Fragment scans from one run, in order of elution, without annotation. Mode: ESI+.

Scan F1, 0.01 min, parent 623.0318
m/z,Relative intensity (%)
269.9234,4
289.9310,7
290.9156,4
291.9265,4
331.9440,12
351.9514,8
353.9464,4
393.9634,22
395.9585,4
413.9703,12
415.9663,12
455.9830,17
457.9784,5
475.9894,21
477.9847,36
478.9857,4
540.0038,91
541.0067,10
558.0143,30
623.0316,100

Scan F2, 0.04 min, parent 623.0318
m/z,Relative intensity (%)
269.9231,4
287.9347,4
289.9310,6
329.9472,4
331.9439,10
351.9515,8
353.9470,4
373.9557,4
393.9635,20
395.9595,4
413.9700,13
415.9663,12
455.9827,17
457.9787,6
475.9900,20
477.9855,33
478.9832,4
540.0040,86
541.0071,9
558.0155,28
623.0317,100

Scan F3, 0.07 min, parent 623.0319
m/z,Relative intensity (%)
269.9228,4
289.9313,6
331.9441,10
333.9395,4
351.9517,8
353.9480,4
373.9569,4
393.9636,19
395.9601,4
413.9717,12
415.9663,12
455.9828,18
457.9796,6
475.9903,19
477.9856,33
478.9844,4
540.0041,85
541.0055,9
558.0150,28
623.0317,100

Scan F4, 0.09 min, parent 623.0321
m/z,Relative intensity (%)
269.9235,4
287.9349,4
289.9318,7
290.9160,4
291.9265,4
329.9482,4
331.9442,13
351.9513,9
353.9457,5
373.9568,4
393.9640,22
395.9587,4
413.9702,14
415.9657,14
455.9822,20
457.9789,6
475.9897,21
477.9857,35
540.0035,94
541.0059,11
558.0147,30
623.0314,100

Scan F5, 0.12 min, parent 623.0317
m/z,Relative intensity (%)
269.9244,4
287.9346,4
289.9313,6
291.9275,4
329.9469,4
331.9442,11
333.9400,4
351.9523,7
353.9469,4
393.9636,19
413.9707,12
415.9667,12
455.9827,17
457.9781,6
475.9901,20
477.9856,35
540.0040,87
541.0074,10
558.0161,29
623.0318,100

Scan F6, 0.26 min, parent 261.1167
m/z,Relative intensity (%)
70.0305,3
81.0397,3
91.0260,3
98.0304,3
105.0411,26
106.0477,3
107.0208,6
113.0452,3
113.0790,3
121.0379,4
136.0500,10
148.0877,5
154.0522,3
155.0587,3
160.0534,9
170.0386,3
181.0797,4
182.0626,5
183.0697,2
188.0858,3
202.0865,3
259.1045,3
259.1358,3
261.1163,100

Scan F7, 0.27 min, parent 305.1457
m/z,Relative intensity (%)
86.0662,1
96.0400,2
100.0828,4
105.0416,11
108.0158,2
120.0174,3
121.0302,1
122.0443,2
123.0526,7
124.0613,10
134.0701,1
136.0146,5
165.0683,1
175.0538,1
183.9846,4
184.9378,2
188.0859,3
189.0891,2
202.1042,1
203.0991,1
204.0244,4
214.1075,1
241.0900,4
258.1686,1
288.1802,1
303.1332,1
303.1679,5
305.1455,100

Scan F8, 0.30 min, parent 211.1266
m/z,Relative intensity (%)
70.0312,60
72.0113,9
86.0656,16
98.0308,81
105.0421,10
110.0314,7
111.9982,5
114.0641,36
121.0380,4
127.0592,11
137.0436,4
138.1030,89
139.1071,6
152.1212,14
153.0423,7
154.0110,4
154.0505,82
155.0548,4
155.1331,16
170.1319,6
183.1297,40
184.1315,5
194.0981,12
211.1259,100

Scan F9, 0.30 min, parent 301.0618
m/z,Relative intensity (%)
93.0389,6
100.0827,46
102.0606,5
103.0256,10
105.0411,100
117.0471,5
121.0375,7
121.0739,6
130.0412,9
133.0764,16
134.0706,55
136.0350,8
145.0310,5
145.0782,7
158.0753,5
161.0724,13
163.0515,10
165.0662,15
167.0469,5
172.0899,5
186.0916,8
188.0842,5
216.1061,5
242.1949,5
257.1148,6
271.0746,7
282.1722,18
301.0604,19

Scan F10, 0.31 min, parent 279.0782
m/z,Relative intensity (%)
92.0192,27
95.0306,5
108.0162,64
109.0196,4
110.0321,4
122.0448,9
124.0607,100
125.0642,6
155.9887,41
186.0134,25
204.0254,48
213.0959,22
261.9786,10
277.0023,15
279.0778,10

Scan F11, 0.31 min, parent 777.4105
m/z,Relative intensity (%)
178.1022,100
179.1055,12
282.1205,5
291.1942,4
319.1902,5
459.2076,20
460.2099,6
600.3270,5
777.4091,9

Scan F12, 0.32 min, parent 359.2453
m/z,Relative intensity (%)
85.0578,6
100.0830,100
101.0851,5
105.0409,15
114.1001,13
272.0809,6

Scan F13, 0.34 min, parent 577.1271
m/z,Relative intensity (%)
278.0327,8
376.0751,9
378.0880,3
407.0276,3
448.1350,52
449.1376,13
450.1351,4
461.0768,2
505.0681,3
533.1354,6
577.1268,100

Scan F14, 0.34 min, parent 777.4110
m/z,Relative intensity (%)
178.1022,100
179.1056,12
282.1201,5
291.1933,4
319.1913,5
391.2196,4
459.2069,17
460.2108,5
600.3287,5
777.4081,9

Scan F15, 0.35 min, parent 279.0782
m/z,Relative intensity (%)
79.0231,5
92.0201,14
103.0257,8
105.0408,58
106.0445,11
108.0168,30
121.0368,4
121.0746,5
122.0455,5
124.0609,43
155.9896,20
158.0741,4
181.0576,5
186.0141,16
195.0732,8
196.0797,11
204.0266,21
213.0962,7
246.1700,12
261.9789,57
262.9814,7
277.0022,100
277.1599,19
279.0796,5

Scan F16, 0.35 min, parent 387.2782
m/z,Relative intensity (%)
70.0317,4
100.0830,100
101.0888,8
105.0416,17
106.0443,4
114.1016,4
134.0716,5
157.0786,7
161.0712,4
253.1782,5
286.1122,5
328.1424,4
385.1663,4

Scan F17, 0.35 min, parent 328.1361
m/z,Relative intensity (%)
103.0254,7
105.0415,100
106.0445,7
150.0678,8
170.0744,7
187.1039,6
188.0869,21
224.0678,5
270.1946,8
328.1357,70

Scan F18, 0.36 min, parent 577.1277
m/z,Relative intensity (%)
278.0327,9
376.0743,11
378.0901,3
407.0262,3
448.1354,62
449.1378,14
450.1352,4
505.0683,4
533.1357,7
577.1272,100

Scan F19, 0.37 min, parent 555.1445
m/z,Relative intensity (%)
111.0512,6
125.0705,22
153.0679,26
153.9733,9
159.9854,5
171.0793,10
171.9851,37
178.0130,6
189.9976,8
196.0233,55
197.0278,5
214.0358,100
215.0401,10
216.0327,4
238.0387,17
312.9854,18
367.0313,47
368.0344,7
369.0310,4
385.0438,32
537.1287,5

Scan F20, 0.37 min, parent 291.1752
m/z,Relative intensity (%)
103.0264,6
105.0413,96
106.0446,10
109.0364,4
121.0745,6
149.0726,5
167.0851,8
187.1037,15
291.1732,100

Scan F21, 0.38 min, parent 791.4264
m/z,Relative intensity (%)
150.0684,37
156.1159,5
164.0859,20
178.1024,70
179.1063,6
210.0952,17
224.1129,4
306.1584,18
359.1884,48
360.1912,13
373.2036,36
374.2073,9
377.2363,61
378.2391,12
387.1838,27
388.1868,8
405.2320,100
406.2345,32
419.2491,8
473.2253,6
554.3207,5
582.3145,59
583.3167,20
584.3233,6
791.4283,11

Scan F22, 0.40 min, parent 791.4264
m/z,Relative intensity (%)
150.0683,5
178.1022,100
179.1054,13
210.0945,5
291.1953,4
319.1904,4
373.2041,5
377.2375,6
405.2320,10
473.2246,29
474.2279,9
582.3170,6
791.4292,11

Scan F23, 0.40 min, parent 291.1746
m/z,Relative intensity (%)
79.0222,4
91.0232,8
103.0250,7
105.0411,100
106.0448,6
172.0909,12
187.1027,8
291.1741,74

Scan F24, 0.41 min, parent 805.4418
m/z,Relative intensity (%)
150.0680,26
178.1021,66
179.1058,9
210.0952,15
224.1115,5
320.1763,9
373.2039,78
374.2072,20
387.1840,25
388.1875,7
391.2519,53
392.2548,13
419.2477,100
420.2517,30
596.3328,55
597.3345,22
805.4437,6

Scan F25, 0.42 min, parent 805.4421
m/z,Relative intensity (%)
150.0683,29
178.1023,83
179.1062,9
210.0948,15
320.1765,12
373.2043,85
374.2069,23
387.1840,26
388.1874,6
391.2521,64
392.2556,14
419.2479,100
420.2514,29
421.2570,5
596.3319,52
597.3348,22
598.3370,4
805.4410,6

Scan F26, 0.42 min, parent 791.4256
m/z,Relative intensity (%)
178.1022,100
179.1050,12
473.2243,27
474.2269,8
791.4260,8

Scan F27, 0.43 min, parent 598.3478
m/z,Relative intensity (%)
148.0888,100
149.0923,12
150.0681,76
151.0724,7
186.1291,19
194.0978,10
210.0948,13
290.1635,4
361.2408,26
362.2448,6
389.2345,19
390.2380,4
391.2146,12
598.3486,7

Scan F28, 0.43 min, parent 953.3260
m/z,Relative intensity (%)
100.0828,100
101.0866,9
214.0352,5
345.2287,4
387.2435,4
917.3505,18
918.3502,11
919.3510,9
953.3259,49

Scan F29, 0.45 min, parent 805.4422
m/z,Relative intensity (%)
134.0721,4
150.0683,32
161.0408,4
178.1023,100
179.1052,11
210.0949,19
222.0975,4
224.1111,7
320.1747,14
373.2049,82
374.2066,22
387.1846,23
388.1873,5
391.2522,64
392.2569,15
405.2323,6
419.2487,97
420.2510,27
421.2563,5
473.2257,7
596.3318,39
597.3333,20
598.3384,4
746.3651,4
805.4405,5

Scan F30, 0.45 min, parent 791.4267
m/z,Relative intensity (%)
88.0452,4
134.0720,5
156.1160,6
178.1026,100
179.1060,14
193.1506,4
239.1597,9
363.2551,7
381.2657,5
455.2111,4
473.2243,25
474.2263,6
542.3581,16
543.3607,8
609.4172,9
770.5069,5
788.5197,16
789.5224,7
791.4248,10

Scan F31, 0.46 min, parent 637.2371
m/z,Relative intensity (%)
86.0648,13
121.0759,9
139.0881,20
167.0848,13
180.0275,7
182.0089,6
185.0974,7
193.0246,16
198.0399,82
199.0408,12
200.0199,27
211.0359,88
212.0394,12
215.0676,100
216.0695,14
217.0673,5
221.0202,6
239.0320,50
240.0334,5
337.1134,10
395.1557,18
399.1873,13
417.1886,5
423.1519,10
435.1125,11
453.1204,25
454.1245,6
637.2350,26

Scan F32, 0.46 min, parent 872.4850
m/z,Relative intensity (%)
148.0887,39
149.0920,5
164.0858,19
276.1466,7
345.2081,24
346.2097,5
373.2026,5
401.2004,9
402.2064,4
444.2804,33
445.2829,10
472.2759,100
473.2796,28
474.2809,5
635.3819,4
663.3764,93
664.3784,38
665.3806,8
872.4830,10

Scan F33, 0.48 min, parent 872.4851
m/z,Relative intensity (%)
134.0715,8
148.0889,38
149.0927,5
164.0854,18
194.0991,4
276.1456,6
345.2080,27
346.2146,6
373.2053,9
401.1995,13
444.2797,38
445.2838,10
472.2769,100
473.2811,34
474.2837,7
486.2936,6
635.3812,7
663.3756,97
664.3781,43
665.3805,9
872.4825,12

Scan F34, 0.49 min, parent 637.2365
m/z,Relative intensity (%)
86.0650,12
121.0724,8
129.9725,7
139.0865,19
167.0852,18
182.0082,10
185.0957,12
193.0237,20
198.0389,100
199.0417,17
200.0196,31
211.0350,88
212.0407,10
215.0674,89
216.0679,6
239.0345,38
240.0362,9
266.1268,11
337.1144,10
395.1571,23
399.1861,9
417.1900,9
423.1483,11
435.1078,17
436.1118,7
453.1246,25
454.1237,6
637.2415,10

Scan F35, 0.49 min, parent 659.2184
m/z,Relative intensity (%)
215.0696,3
242.1687,2
324.1729,3
355.1451,2
359.0990,2
417.0946,5
417.1412,5
431.1058,6
557.1862,15
558.1912,3
615.2280,43
616.2257,9
617.2289,5
657.3673,2
659.2208,100

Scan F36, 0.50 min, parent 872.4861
m/z,Relative intensity (%)
134.0709,21
148.0887,57
149.0932,8
164.0863,21
194.0991,11
210.0956,9
276.1467,15
311.2227,8
345.2084,35
346.2102,9
359.2260,6
373.2050,13
401.2012,12
444.2806,53
445.2858,14
458.2989,8
472.2776,100
473.2787,24
486.2958,18
487.2957,6
635.3817,18
636.3803,5
663.3760,98
664.3813,48
665.3796,10
872.4858,15

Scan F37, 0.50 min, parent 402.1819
m/z,Relative intensity (%)
105.0409,11
113.9357,6
115.9330,46
117.0266,4
133.9454,18
150.0668,4
151.9566,5
178.1043,5
247.9178,5
279.1650,5
311.9366,6
320.1758,18
342.1570,100
343.1625,14
344.1628,5
353.9490,4
393.9635,5
400.2840,6
402.1828,38

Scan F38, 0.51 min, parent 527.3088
m/z,Relative intensity (%)
72.0471,5
105.0421,10
114.1005,100
115.1043,13
127.0029,4
150.0676,7
155.0057,6
160.1095,5
166.0091,8
171.9865,6
180.0814,6
184.0232,23
212.0664,10
222.0582,5
240.0646,5
268.0960,8
285.0739,5
298.1316,6
355.0338,6
437.2163,8
441.2162,6
465.2139,5
468.2660,6
501.2195,4
527.3117,12

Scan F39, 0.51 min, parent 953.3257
m/z,Relative intensity (%)
100.0827,100
101.0864,9
196.0236,6
214.0340,7
917.3469,21
918.3539,11
919.3497,11
953.3254,51

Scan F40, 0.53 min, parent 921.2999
m/z,Relative intensity (%)
100.0829,100
101.0860,6
885.3215,34
886.3272,15
887.3214,14
888.3274,6
921.3000,32

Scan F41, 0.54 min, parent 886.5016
m/z,Relative intensity (%)
148.0887,48
149.0924,6
164.0858,10
194.0982,5
290.1640,9
359.2244,26
360.2283,6
387.2205,6
401.1997,12
458.2972,30
459.3003,8
486.2923,100
487.2952,30
488.3001,5
677.3920,96
678.3947,43
679.3974,9
886.5015,10

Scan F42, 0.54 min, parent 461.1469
m/z,Relative intensity (%)
100.0829,100
101.0870,6
105.0414,4
107.0569,21
140.0827,6
143.0390,6
153.9730,4
171.9848,17
182.0067,41
183.0094,8
196.0243,6
200.0189,55
201.0228,9
224.0216,4
312.9815,5
349.1196,5
353.0163,22
354.0214,6
371.0281,7

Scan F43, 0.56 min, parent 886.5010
m/z,Relative intensity (%)
148.0887,56
149.0921,6
164.0855,14
194.0981,7
210.0947,4
290.1639,10
359.2251,30
360.2278,8
387.2209,6
401.2006,11
458.2970,32
459.3002,9
486.2929,100
487.2960,31
488.2987,5
677.3920,87
678.3951,41
679.3982,9
886.5020,10

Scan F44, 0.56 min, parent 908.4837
m/z,Relative intensity (%)
100.0833,1
114.1014,1
148.0879,1
345.2091,1
480.2782,1
506.3000,1
617.2971,1
619.3088,1
687.3376,9
688.3397,3
689.3436,1
701.3481,1
717.3868,1
733.3818,17
734.3821,6
735.3810,2
871.3361,1
873.3356,1
908.4825,100

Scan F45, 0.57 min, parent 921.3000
m/z,Relative intensity (%)
100.0828,100
101.0868,7
327.2175,4
861.3004,6
863.3086,6
885.3220,38
886.3266,14
887.3248,20
888.3273,6
921.3027,40

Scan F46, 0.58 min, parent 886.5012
m/z,Relative intensity (%)
148.0888,58
149.0923,7
164.0855,13
194.0987,8
210.0953,5
290.1627,11
359.2240,31
360.2276,7
387.2204,5
401.2004,12
458.2970,32
459.2993,10
486.2927,100
487.2955,31
488.3001,6
677.3915,85
678.3958,37
679.3975,8
886.4995,8

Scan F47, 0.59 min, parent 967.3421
m/z,Relative intensity (%)
100.0829,100
101.0863,6
210.0404,13
228.0534,7
516.2341,4
931.3640,25
932.3672,12
933.3634,11
967.3417,47

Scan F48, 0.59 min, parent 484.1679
m/z,Relative intensity (%)
100.0829,80
101.0858,5
107.0572,4
150.0143,5
155.9884,11
174.0012,6
178.0114,19
196.0240,54
197.0264,4
210.0406,55
211.0436,7
214.0358,100
215.0385,9
216.0323,5
228.0524,20

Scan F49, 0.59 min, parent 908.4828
m/z,Relative intensity (%)
100.0832,21
101.0878,2
114.1005,18
148.0889,3
164.0850,2
195.1033,1
196.0236,2
210.0416,8
214.0350,2
222.1337,1
228.0525,5
229.0527,1
456.2102,1
485.2776,1
644.2740,2
687.3351,7
688.3448,4
701.3563,1
717.3886,1
733.3828,16
734.3850,9
735.3833,3
871.3435,12
872.3477,4
873.3455,4
874.3542,2
904.4968,1
908.4843,100

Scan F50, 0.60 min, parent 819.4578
m/z,Relative intensity (%)
178.1023,100
179.1057,13
319.1915,5
326.1286,6
501.2561,30
502.2597,11
819.4573,12

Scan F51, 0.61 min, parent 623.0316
m/z,Relative intensity (%)
269.9238,4
289.9315,6
290.9143,4
331.9444,11
333.9403,4
351.9514,8
353.9475,4
373.9557,4
393.9633,21
395.9599,4
413.9701,13
415.9665,11
455.9819,17
457.9791,6
475.9893,20
477.9855,34
478.9826,4
540.0039,90
541.0055,10
558.0143,30
559.0167,4
583.0753,4
584.0768,4
623.0312,100

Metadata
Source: Moorena bouillonii
Mass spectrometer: impact HD
Sample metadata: shrimp association: shrimp; material: cyanobacterial biomass; setting: American Samoa; latitude and longitude as deposited: 14.28 S, 170.72 W; extract: dichloromethane-methanol (2:1)
Study: Moorena bouillonii extracts
MassIVE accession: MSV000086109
